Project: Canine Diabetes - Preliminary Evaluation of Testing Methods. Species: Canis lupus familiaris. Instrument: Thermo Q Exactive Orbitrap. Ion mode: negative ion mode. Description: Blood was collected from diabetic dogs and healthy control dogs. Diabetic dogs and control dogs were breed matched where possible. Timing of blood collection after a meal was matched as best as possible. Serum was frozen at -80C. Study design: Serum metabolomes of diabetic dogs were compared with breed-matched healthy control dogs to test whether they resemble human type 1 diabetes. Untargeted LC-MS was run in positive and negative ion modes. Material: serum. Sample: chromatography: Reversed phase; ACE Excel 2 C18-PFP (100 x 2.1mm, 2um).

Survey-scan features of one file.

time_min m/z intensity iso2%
16.86 219.8532 5.1e4 -
16.86 158.9408 4.3e4 -
16.86 150.9977 4.1e4 -
16.86 155.8740 3.9e4 -
16.86 872.5678 3.3e4 -
16.87 141.9237 2.3e5 -
16.87 176.8432 7.9e4 -
16.87 180.8399 4.8e4 -
16.87 141.0669 4.1e4 -
16.87 137.9668 3.7e4 -
16.87 330.8991 3.4e4 -
16.87 197.0219 3.0e4 -
16.87 121.9047 3.0e4 -
16.88 163.8974 9.1e4 -
16.88 208.8246 7.3e4 -
16.88 820.5634 7.1e4 -
16.88 775.5968 5.5e4 -
16.88 197.8078 5.0e4 -
16.88 117.0604 4.9e4 -
16.88 250.8872 4.8e4 -
16.88 876.5056 4.4e4 -
16.88 172.8710 3.9e4 -
16.88 215.0327 3.0e4 -
16.88 180.9234 2.9e4 -
16.88 199.8050 2.7e4 -
16.90 91.0297 9.2e4 -
16.90 816.5759 5.1e4 -
16.90 201.9062 4.4e4 -
16.90 128.9285 4.3e4 -
16.90 75.0082 3.8e4 -
16.90 195.9056 3.7e4 -
16.90 166.8355 3.0e4 -
16.91 174.8870 2.5e5 -
16.91 169.8340 1.4e5 -
16.91 128.8814 6.3e4 -
16.91 150.9163 5.6e4 -
16.91 92.9282 5.0e4 -
16.91 885.5499 4.5e4 -
16.91 157.8718 2.9e4 -
16.92 148.9387 8.9e4 -
16.92 794.5511 3.1e4 -
16.94 832.6001 2.5e5 -
16.94 260.9160 1.8e5 -
16.94 162.9823 1.5e5 -
16.94 104.9287 1.2e5 -
16.94 844.5624 9.5e4 -
16.94 195.8110 4.5e4 -
16.94 821.5662 3.7e4 -
16.94 342.8548 2.8e4 -
16.95 148.9187 3.8e5 -
16.95 167.8366 1.1e5 -
16.95 898.5792 9.3e4 17
16.95 286.8409 8.6e4 -
16.95 184.8967 7.7e4 -
16.95 212.9790 5.0e4 -
16.95 822.5651 3.4e4 -
16.95 103.0398 3.4e4 -
16.95 170.9443 3.1e4 -
16.96 194.9057 2.0e5 -
16.96 129.9758 2.0e5 -
16.96 92.0837 6.9e4 -
16.96 113.9265 6.3e4 -
16.96 164.8391 5.3e4 -
16.96 175.8872 3.8e4 -
16.96 186.8925 3.1e4 -
16.98 159.9390 1.8e5 -
16.98 161.9352 1.3e5 -
16.98 182.9000 1.1e5 -
16.98 178.8423 9.5e4 -
16.98 328.9036 7.4e4 -
16.98 119.9469 7.2e4 -
16.98 262.9112 6.6e4 -
16.98 130.8780 5.2e4 -
16.98 210.8209 4.8e4 -
16.98 140.8872 4.2e4 -
16.98 162.8425 3.7e4 -
16.98 197.9630 3.7e4 -
16.98 100.9055 3.4e4 -
16.98 553.1320 3.3e4 -
16.98 840.6083 2.8e4 -
16.99 196.0251 7.0e4 -
16.99 209.9190 3.4e4 -
17.03 163.0624 3.5e5 -
17.03 186.0785 3.2e5 -
17.03 185.0584 2.9e5 -
17.03 199.0736 2.7e5 -
17.03 174.0786 2.4e5 -
17.03 135.0676 2.3e5 -
17.03 176.0578 2.0e5 -
17.03 148.0629 1.9e5 -
17.03 123.0438 1.9e5 -
17.03 173.0707 1.9e5 -
17.03 137.0469 1.8e5 -
17.03 185.0715 1.7e5 -
17.03 150.0549 1.5e5 -
17.03 187.0501 1.2e5 -
17.03 163.0261 1.2e5 -
17.03 164.0341 1.2e5 -
17.03 151.0260 1.1e5 -
17.03 187.0738 1.1e5 -
